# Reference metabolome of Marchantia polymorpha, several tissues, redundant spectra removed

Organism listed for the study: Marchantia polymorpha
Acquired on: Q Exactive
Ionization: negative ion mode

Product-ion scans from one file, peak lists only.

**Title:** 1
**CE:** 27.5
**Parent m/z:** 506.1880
<59.012, 35>
<71.012, 27>
<72.008, 14>
<85.028, 4>
<89.023, 48>
<101.023, 16>
<113.023, 13>
<119.034, 16>
<143.034, 2>
<147.044, 47>
<161.045, 4>
<164.071, 98>
<179.055, 25>
<341.109, 100>

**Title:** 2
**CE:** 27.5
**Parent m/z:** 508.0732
<59.012, 5>
<61.987, 43>
<71.012, 5>
<75.007, 3>
<85.028, 12>
<95.012, 2>
<99.007, 3>
<103.002, 2>
<113.023, 24>
<117.033, 4>
<175.024, 10>
<269.046, 100>
<270.049, 3>
<445.078, 13>

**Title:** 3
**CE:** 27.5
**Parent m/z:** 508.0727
<59.012, 5>
<61.987, 43>
<71.012, 4>
<75.007, 2>
<85.028, 10>
<95.012, 2>
<99.007, 4>
<103.002, 2>
<113.023, 24>
<117.033, 3>
<175.024, 9>
<269.046, 100>
<445.078, 12>

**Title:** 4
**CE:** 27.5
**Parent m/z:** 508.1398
<96.959, 4>
<108.044, 3>
<120.011, 15>
<120.044, 37>
<132.045, 2>
<136.039, 3>
<138.055, 4>
<147.032, 8>
<148.039, 6>
<150.055, 9>
<163.026, 4>
<164.070, 4>
<168.065, 12>
<206.045, 28>
<251.082, 3>
<263.085, 2>
<265.062, 4>
<266.071, 3>
<267.075, 2>
<267.114, 2>
<279.078, 4>
<281.092, 4>
<297.086, 3>
<297.367, 2>
<311.104, 5>
<313.119, 13>
<327.099, 9>
<343.130, 6>
<355.093, 5>
<369.109, 7>
<387.120, 100>
<421.107, 4>
<508.141, 6>

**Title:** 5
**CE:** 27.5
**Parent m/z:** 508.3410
<57.033, 2>
<83.012, 35>
<157.050, 17>
<175.060, 3>
<255.233, 100>
<413.291, 50>
<414.292, 2>
<449.269, 2>
<458.352, 3>
<504.486, 2>

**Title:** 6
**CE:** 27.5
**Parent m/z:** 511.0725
<59.012, 19>
<71.012, 8>
<85.028, 9>
<95.012, 9>
<108.021, 9>
<109.028, 16>
<113.023, 18>
<125.023, 17>
<133.028, 19>
<137.023, 21>
<149.023, 10>
<151.003, 25>
<152.011, 10>
<153.019, 16>
<163.002, 9>
<165.017, 15>
<169.013, 10>
<175.039, 10>
<177.019, 26>
<181.014, 12>
<193.014, 9>
<209.009, 9>
<219.029, 16>
<225.003, 14>
<227.036, 8>
<265.303, 8>
<271.026, 13>
<273.041, 7>
<285.040, 100>
<299.020, 10>
<301.036, 26>
<317.030, 19>
<335.041, 10>
<454.054, 8>
<461.072, 34>
<474.573, 8>

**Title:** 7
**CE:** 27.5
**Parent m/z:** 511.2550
<59.012, 39>
<65.021, 2>
<71.012, 24>
<73.028, 6>
<74.875, 3>
<83.013, 4>
<85.028, 11>
<89.023, 23>
<96.958, 4>
<101.023, 23>
<111.044, 9>
<113.023, 9>
<119.034, 7>
<226.976, 4>
<270.713, 3>
<271.173, 4>
<272.263, 3>
<287.202, 54>
<305.211, 5>
<331.191, 17>
<349.203, 16>
<467.265, 23>
<511.255, 100>

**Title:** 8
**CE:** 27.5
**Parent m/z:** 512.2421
<59.012, 6>
<61.987, 2>
<78.958, 51>
<80.025, 3>
<95.049, 2>
<109.065, 3>
<140.011, 16>
<149.096, 3>
<152.994, 5>
<163.112, 31>
<165.127, 13>
<189.128, 10>
<196.037, 32>
<203.142, 3>
<214.048, 12>
<217.159, 32>
<243.175, 4>
<271.207, 28>
<297.184, 2>
<315.197, 100>
<316.201, 5>
<452.153, 7>
<474.132, 2>
<512.242, 74>

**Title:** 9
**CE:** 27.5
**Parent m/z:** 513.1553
<93.033, 2>
<106.041, 5>
<107.049, 26>
<116.137, 2>
<121.028, 50>
<122.036, 2>
<133.028, 5>
<150.031, 2>
<182.021, 3>
<197.059, 2>
<209.060, 5>
<210.068, 5>
<211.076, 15>
<213.092, 5>
<223.076, 2>
<225.055, 7>
<227.071, 3>
<228.080, 5>
<253.051, 8>
<254.058, 4>
<305.118, 6>
<315.104, 5>
<317.118, 8>
<318.127, 3>
<350.117, 7>
<407.163, 10>
<423.161, 5>
<425.177, 26>
<433.143, 2>
<439.158, 5>
<451.155, 9>
<469.166, 100>
<470.170, 4>
<513.155, 38>

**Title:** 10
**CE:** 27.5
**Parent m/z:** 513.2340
<57.033, 100>
<59.012, 68>
<71.012, 24>
<73.028, 36>
<79.054, 2>
<81.033, 4>
<83.012, 9>
<85.028, 5>
<89.023, 16>
<97.064, 3>
<99.044, 96>
<101.023, 60>
<113.023, 20>
<113.060, 5>
<119.034, 9>
<123.044, 24>
<125.023, 38>
<131.034, 4>
<141.055, 5>
<143.034, 9>
<149.044, 9>
<153.055, 4>
<161.044, 16>
<179.055, 5>
<203.056, 2>
<221.066, 4>
<513.234, 16>

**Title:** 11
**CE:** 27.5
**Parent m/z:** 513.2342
<57.033, 100>
<59.012, 74>
<71.012, 28>
<73.028, 39>
<79.054, 3>
<81.033, 5>
<83.012, 11>
<85.028, 6>
<89.023, 18>
<97.064, 3>
<99.044, 96>
<101.023, 63>
<113.023, 18>
<113.060, 5>
<119.034, 7>
<123.044, 29>
<125.023, 40>
<131.034, 4>
<141.055, 5>
<143.034, 7>
<149.044, 5>
<153.054, 4>
<161.045, 13>
<179.055, 4>
<513.234, 8>

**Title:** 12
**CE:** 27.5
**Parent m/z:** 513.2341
<57.033, 100>
<59.012, 88>
<71.012, 33>
<73.028, 51>
<79.054, 3>
<81.033, 5>
<83.012, 12>
<85.028, 6>
<89.023, 20>
<95.012, 2>
<97.065, 4>
<99.044, 96>
<101.023, 73>
<109.065, 2>
<113.023, 26>
<113.059, 5>
<119.034, 11>
<123.044, 32>
<125.023, 47>
<131.034, 4>
<141.055, 5>
<143.034, 10>
<149.044, 6>
<153.055, 7>
<161.045, 29>
<179.056, 7>
<221.066, 3>
<263.077, 5>
<323.100, 3>
<513.233, 6>

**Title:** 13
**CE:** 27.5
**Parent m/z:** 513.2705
<57.033, 39>
<59.012, 62>
<66.080, 1>
<71.012, 25>
<72.992, 2>
<73.028, 25>
<75.982, 2>
<83.013, 5>
<85.028, 8>
<89.023, 24>
<99.044, 40>
<101.023, 39>
<113.023, 12>
<119.034, 8>
<123.044, 11>
<125.023, 16>
<128.034, 5>
<143.034, 5>
<149.045, 2>
<154.890, 2>
<161.045, 5>
<167.793, 3>
<171.076, 4>
<179.055, 3>
<221.067, 2>
<289.218, 20>
<297.157, 3>
<333.207, 10>
<469.284, 9>
<495.264, 4>
<513.272, 100>

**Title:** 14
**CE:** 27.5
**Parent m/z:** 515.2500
<57.033, 100>
<59.012, 63>
<71.012, 23>
<73.028, 35>
<81.033, 4>
<83.012, 9>
<85.028, 5>
<89.023, 15>
<97.065, 3>
<99.044, 93>
<101.023, 63>
<113.023, 18>
<113.060, 5>
<119.034, 8>
<123.044, 24>
<125.023, 36>
<131.034, 4>
<141.055, 5>
<143.034, 5>
<149.044, 5>
<153.055, 5>
<161.044, 12>
<179.056, 5>
<515.251, 12>

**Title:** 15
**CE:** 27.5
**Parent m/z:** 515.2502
<57.033, 96>
<59.012, 77>
<61.987, 3>
<66.039, 2>
<71.012, 31>
<73.028, 30>
<79.054, 3>
<81.033, 4>
<83.013, 12>
<85.028, 3>
<87.008, 3>
<89.023, 21>
<95.012, 3>
<96.959, 4>
<97.064, 4>
<99.044, 100>
<101.023, 56>
<113.023, 18>
<116.060, 2>
<119.034, 8>
<123.044, 17>
<125.023, 40>
<141.054, 4>
<143.034, 7>
<145.985, 3>
<149.045, 5>
<153.056, 3>
<161.044, 13>
<179.056, 4>
<187.894, 2>
<221.067, 3>
<352.273, 2>
<505.877, 3>
<515.248, 17>

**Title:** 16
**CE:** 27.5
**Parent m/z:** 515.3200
<61.987, 10>
<63.961, 100>
<64.969, 4>
<177.095, 87>
<379.024, 2>

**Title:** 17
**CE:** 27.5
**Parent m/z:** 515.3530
<59.013, 2>
<61.084, 2>
<61.987, 6>
<151.075, 6>
<163.112, 96>
<175.113, 2>
<226.758, 2>
<264.711, 2>
<270.973, 2>
<282.162, 3>
<283.171, 3>
<339.233, 100>
<348.113, 2>
<351.232, 5>
<419.353, 7>
<425.105, 3>
<515.354, 60>

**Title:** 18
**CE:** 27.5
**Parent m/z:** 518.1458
<61.987, 100>

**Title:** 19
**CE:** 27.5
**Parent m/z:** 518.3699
<57.033, 2>
<59.012, 100>
<83.012, 12>
<91.038, 2>
<101.023, 3>
<157.050, 9>
<175.060, 14>
<193.071, 4>
<241.217, 59>
<399.275, 7>
<417.286, 45>
<444.333, 2>
<459.296, 6>

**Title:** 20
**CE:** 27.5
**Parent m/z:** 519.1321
<96.959, 100>
<146.081, 2>
<277.123, 4>

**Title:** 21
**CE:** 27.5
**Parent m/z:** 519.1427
<107.049, 3>
<121.028, 7>
<197.061, 3>
<209.061, 2>
<224.048, 13>
<225.057, 4>
<240.043, 6>
<330.091, 2>
<331.097, 2>
<437.140, 100>
<438.145, 2>
<459.124, 3>

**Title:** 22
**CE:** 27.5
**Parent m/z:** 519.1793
<198.069, 3>
<209.061, 2>
<210.068, 6>
<403.132, 5>
<405.150, 4>
<421.144, 5>
<422.155, 2>
<437.176, 100>
<438.179, 6>

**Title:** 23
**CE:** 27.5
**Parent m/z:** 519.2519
<59.013, 28>
<75.919, 20>
<170.156, 23>
<183.012, 45>
<255.233, 100>
<339.200, 79>
<344.041, 26>
<375.457, 26>
<386.725, 27>
<428.087, 28>
<445.729, 30>

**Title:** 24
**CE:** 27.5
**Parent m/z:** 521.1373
<78.958, 6>
<96.959, 4>
<96.968, 10>
<119.049, 3>
<121.029, 2>
<145.029, 4>
<198.068, 2>
<209.061, 3>
<210.068, 7>
<211.077, 3>
<212.085, 6>
<224.083, 7>
<299.108, 3>
<317.120, 4>
<405.154, 2>
<423.161, 100>
<424.164, 8>
<429.230, 7>
<461.116, 8>

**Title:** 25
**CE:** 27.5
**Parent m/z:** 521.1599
<80.915, 15>
<121.028, 7>
<136.016, 3>
<211.076, 2>
<225.055, 2>
<226.063, 9>
<333.115, 2>
<417.146, 2>
<433.142, 2>
<439.155, 19>
<461.137, 100>
<462.137, 7>
<479.134, 8>

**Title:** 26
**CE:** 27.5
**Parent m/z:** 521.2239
<57.033, 93>
<59.012, 100>
<68.997, 4>
<71.012, 39>
<73.028, 34>
<75.007, 14>
<83.013, 15>
<85.028, 12>
<89.023, 26>
<96.008, 4>
<96.959, 14>
<99.007, 5>
<99.044, 91>
<100.047, 5>
<101.023, 72>
<113.023, 23>
<118.979, 5>
<119.034, 14>
<123.044, 19>
<125.023, 33>
<128.034, 10>
<131.034, 5>
<141.055, 4>
<143.034, 8>
<161.044, 67>
<167.107, 14>
<179.055, 12>
<179.107, 7>
<221.964, 5>
<263.078, 14>
<277.125, 8>
<323.100, 26>
<323.133, 5>
<329.161, 12>
<445.727, 5>
<521.225, 19>

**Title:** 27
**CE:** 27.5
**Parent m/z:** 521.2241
<57.033, 89>
<59.012, 80>
<71.012, 33>
<73.028, 33>
<81.033, 2>
<83.012, 9>
<85.028, 6>
<87.007, 4>
<89.023, 20>
<96.958, 5>
<99.044, 100>
<101.023, 54>
<113.023, 13>
<113.060, 3>
<119.034, 9>
<120.011, 3>
<123.044, 11>
<125.023, 41>
<131.033, 2>
<137.096, 4>
<141.055, 3>
<143.034, 8>
<149.045, 5>
<161.044, 17>
<165.091, 5>
<179.055, 7>
<183.102, 3>
<244.823, 3>
<285.041, 7>
<335.338, 3>
<387.166, 3>
<434.112, 5>
<445.201, 3>
<483.055, 7>
<486.218, 3>
<521.223, 14>

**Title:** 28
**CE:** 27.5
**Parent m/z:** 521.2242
<57.033, 100>
<59.012, 80>
<71.012, 28>
<73.028, 33>
<81.033, 3>
<83.012, 11>
<85.028, 6>
<87.007, 4>
<89.023, 26>
<96.959, 14>
<99.044, 90>
<101.023, 59>
<113.023, 16>
<113.059, 4>
<115.002, 3>
<119.034, 10>
<123.044, 15>
<125.023, 40>
<131.034, 3>
<133.013, 7>
<137.096, 5>
<141.055, 4>
<143.034, 7>
<149.044, 5>
<153.055, 3>
<161.045, 15>
<165.092, 5>
<179.056, 5>
<183.102, 3>
<267.066, 6>
<282.091, 5>
<297.113, 15>
<387.166, 3>
<445.210, 3>
<489.198, 6>
<521.224, 17>

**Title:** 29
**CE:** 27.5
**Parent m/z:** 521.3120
<59.012, 9>
<62.061, 4>
<76.982, 5>
<105.033, 6>
<133.028, 44>
<134.036, 16>
<135.044, 9>
<160.016, 16>
<161.023, 13>
<175.039, 45>
<177.018, 5>
<178.026, 6>
<193.050, 7>
<250.056, 4>
<271.229, 8>
<341.405, 4>
<361.283, 5>
<415.249, 6>
<429.264, 19>
<447.276, 34>
<521.312, 100>

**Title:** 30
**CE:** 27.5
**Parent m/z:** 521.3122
<91.039, 3>
<117.033, 2>
<132.021, 7>
<133.028, 6>
<134.036, 5>
<145.028, 5>
<147.044, 2>
<159.044, 2>
<160.016, 24>
<160.052, 4>
<175.039, 19>
<190.026, 3>
<193.050, 4>
<203.034, 7>
<205.050, 2>
<217.014, 2>
<225.222, 5>
<231.030, 3>
<232.037, 4>
<271.228, 4>
<295.228, 11>
<370.251, 2>
<386.247, 10>
<414.242, 18>
<429.265, 100>
<430.269, 3>
<521.312, 22>

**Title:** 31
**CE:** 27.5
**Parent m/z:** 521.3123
<59.012, 2>
<91.039, 3>
<132.020, 7>
<133.028, 5>
<134.036, 5>
<145.028, 6>
<147.044, 3>
<159.044, 3>
<160.016, 23>
<160.052, 5>
<175.039, 19>
<189.019, 2>
<190.027, 3>
<193.050, 5>
<203.035, 5>
<205.050, 3>
<217.014, 2>
<225.222, 4>
<232.038, 4>
<271.228, 4>
<295.228, 11>
<342.255, 2>
<346.251, 2>
<370.251, 2>
<386.247, 11>
<414.241, 20>
<429.265, 100>
<430.268, 5>
<521.312, 21>

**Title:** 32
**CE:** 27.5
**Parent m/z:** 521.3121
<59.012, 8>
<91.038, 5>
<100.055, 4>
<132.020, 11>
<133.028, 7>
<134.036, 16>
<145.028, 6>
<160.016, 41>
<175.039, 34>
<177.004, 4>
<193.050, 12>
<197.039, 6>
<203.035, 7>
<225.222, 7>
<271.229, 12>
<295.229, 19>
<386.245, 11>
<414.241, 18>
<417.668, 7>
<429.265, 100>
<430.263, 5>
<435.319, 5>
<494.257, 5>
<521.313, 39>

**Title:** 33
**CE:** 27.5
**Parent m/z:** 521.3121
<91.039, 4>
<117.034, 2>
<119.049, 2>
<132.020, 11>
<133.028, 9>
<134.036, 9>
<145.028, 6>
<147.044, 3>
<160.016, 37>
<160.052, 3>
<161.024, 2>
<162.031, 2>
<175.039, 38>
<189.019, 2>
<190.026, 2>
<193.050, 12>
<203.034, 7>
<205.050, 4>
<225.222, 9>
<231.031, 3>
<232.037, 3>
<271.228, 9>
<295.228, 18>
<386.246, 11>
<414.241, 20>
<429.265, 100>
<430.269, 5>
<447.276, 3>
<521.312, 42>

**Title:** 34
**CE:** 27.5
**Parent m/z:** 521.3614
<59.012, 4>
<249.186, 100>
<250.190, 2>
<521.362, 39>

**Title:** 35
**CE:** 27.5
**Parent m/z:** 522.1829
<59.012, 39>
<71.012, 28>
<72.008, 7>
<85.028, 4>
<89.023, 48>
<93.033, 7>
<101.023, 16>
<113.023, 13>
<119.034, 16>
<119.049, 18>
<131.034, 2>
<143.034, 3>
<149.045, 2>
<161.045, 5>
<163.039, 24>
<179.055, 24>
<180.066, 79>
<341.109, 100>
<342.112, 4>

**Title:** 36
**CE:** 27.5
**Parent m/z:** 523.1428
<78.958, 4>
<79.956, 3>
<96.959, 100>
<107.049, 5>
<121.028, 5>
<463.124, 71>
<464.125, 3>

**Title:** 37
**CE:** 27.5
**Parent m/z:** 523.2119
<58.028, 5>
<74.023, 14>
<78.958, 4>
<82.028, 4>
<87.055, 6>
<96.044, 6>
<96.959, 7>
<97.039, 4>
<98.024, 6>
<99.055, 7>
<100.003, 6>
<108.044, 9>
<112.039, 10>
<112.076, 7>
<124.039, 6>
<125.034, 14>
<137.071, 10>
<139.050, 8>
<143.045, 4>
<147.056, 4>
<152.034, 6>
<155.081, 11>
<160.006, 27>
<163.049, 5>
<165.066, 17>
<178.013, 4>
<181.062, 5>
<209.056, 8>
<217.003, 7>
<225.051, 35>
<253.046, 88>
<259.040, 14>
<271.057, 20>
<287.035, 20>
<305.045, 100>
<523.213, 16>

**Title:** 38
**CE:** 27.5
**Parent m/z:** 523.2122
<59.013, 4>
<74.023, 11>
<82.029, 4>
<87.055, 6>
<96.044, 8>
<97.040, 6>
<98.024, 5>
<99.055, 6>
<100.003, 4>
<108.044, 7>
<112.039, 5>
<112.076, 5>
<113.035, 4>
<122.060, 4>
<124.040, 5>
<125.035, 11>
<127.051, 4>
<137.071, 9>
<138.055, 4>
<139.051, 6>
<140.071, 4>
<143.046, 5>
<152.035, 6>
<155.082, 8>
<160.006, 27>
<165.066, 16>
<181.062, 11>
<191.046, 5>
<209.056, 10>
<225.051, 34>
<253.047, 70>
<259.040, 12>
<271.057, 12>
<287.035, 18>
<305.045, 100>
<523.211, 20>

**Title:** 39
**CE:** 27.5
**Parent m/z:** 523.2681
<56.913, 29>
<59.012, 100>
<61.987, 35>
<96.958, 43>
<129.991, 32>
<217.003, 48>
<251.202, 87>
<299.162, 76>
<364.893, 41>
<463.947, 38>

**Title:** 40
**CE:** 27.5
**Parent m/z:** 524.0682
<71.012, 2>
<85.028, 3>
<113.023, 2>
<133.028, 5>
<151.003, 3>
<175.039, 2>
<199.039, 2>
<285.041, 100>
<286.045, 2>
<461.073, 32>
